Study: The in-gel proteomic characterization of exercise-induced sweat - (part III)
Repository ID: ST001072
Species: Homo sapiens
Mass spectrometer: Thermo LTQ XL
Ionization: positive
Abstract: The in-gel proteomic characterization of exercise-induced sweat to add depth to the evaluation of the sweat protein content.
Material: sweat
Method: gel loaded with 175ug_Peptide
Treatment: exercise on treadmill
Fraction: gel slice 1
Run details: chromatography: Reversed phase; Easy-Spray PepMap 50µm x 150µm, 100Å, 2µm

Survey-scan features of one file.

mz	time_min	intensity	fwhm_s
1297.310	47.25	1.9e4	65
1115.610	47.56	2.5e4	121
573.198	47.56	2.1e4	47
1117.583	47.56	2.0e4	74
413.215	47.71	8.2e4	47
1140.584	47.71	7.2e4	37
785.399	47.71	4.1e4	47
1067.421	47.71	2.6e4	56
1110.980	47.71	2.4e4	212
1243.399	47.71	1.9e4	56
1391.230	48.18	5.1e4	38
961.480	48.65	3.0e5	37
362.172	48.65	2.9e5	37
814.411	48.65	2.2e5	37
1409.695	48.65	2.1e5	27
701.326	48.65	1.9e5	37
1093.524	48.65	1.3e5	27
1152.550	48.65	6.0e4	27
538.262	48.65	5.9e4	37
475.256	48.65	5.4e4	37
1623.791	48.65	3.8e4	27
498.267	48.65	3.2e4	27
392.194	48.65	2.9e4	27
533.280	48.65	2.6e4	36
1428.385	49.11	2.1e4	46
657.236	50.03	5.6e4	148
351.177	52.35	2.1e4	84
427.246	53.16	4.0e4	18
1638.492	53.58	1.9e4	15
455.226	56.04	2.2e4	19
1149.543	56.18	2.2e4	19
427.246	56.29	5.0e4	42
369.244	56.29	2.5e4	37
422.291	56.29	2.4e4	33
353.249	56.74	3.7e5	31
429.262	56.74	3.4e5	37
424.307	56.74	1.8e5	31
371.259	56.74	1.3e5	31
389.270	56.74	1.1e5	31
487.220	56.74	3.1e4	31
445.227	56.74	2.9e4	37
463.238	56.74	2.7e4	31
433.234	56.74	2.6e4	31
451.244	56.74	2.0e4	37
435.236	56.89	4.9e4	33
455.226	56.89	3.9e4	32
404.242	57.24	3.3e4	19
351.263	57.57	3.3e4	14
391.210	57.72	2.9e4	22
668.461	57.79	8.4e4	22
708.454	57.79	4.2e4	22
485.334	57.79	3.6e4	22
686.472	57.79	3.0e4	22
455.226	57.94	3.8e4	34
353.231	57.94	3.1e4	43
351.215	57.94	1.8e4	50
555.242	58.09	2.0e4	26
422.291	58.23	3.4e5	25
387.254	58.23	1.3e5	25
427.246	58.23	1.2e5	42
351.233	58.23	8.4e4	42
369.243	58.23	7.7e4	34
355.264	58.38	2.8e6	25
373.275	58.38	1.3e6	25
371.259	58.38	1.9e5	33
424.307	58.38	6.6e4	33
376.272	58.64	2.3e4	62
737.503	58.95	3.7e4	29
625.393	59.28	2.0e5	30
669.419	59.28	1.7e5	30
713.445	59.28	7.3e4	39
581.366	59.28	6.6e4	30
757.472	59.28	3.0e4	49
441.299	60.26	1.9e4	111
381.281	60.84	3.4e4	64
393.299	61.77	3.1e4	57
639.631	62.55	4.9e4	11
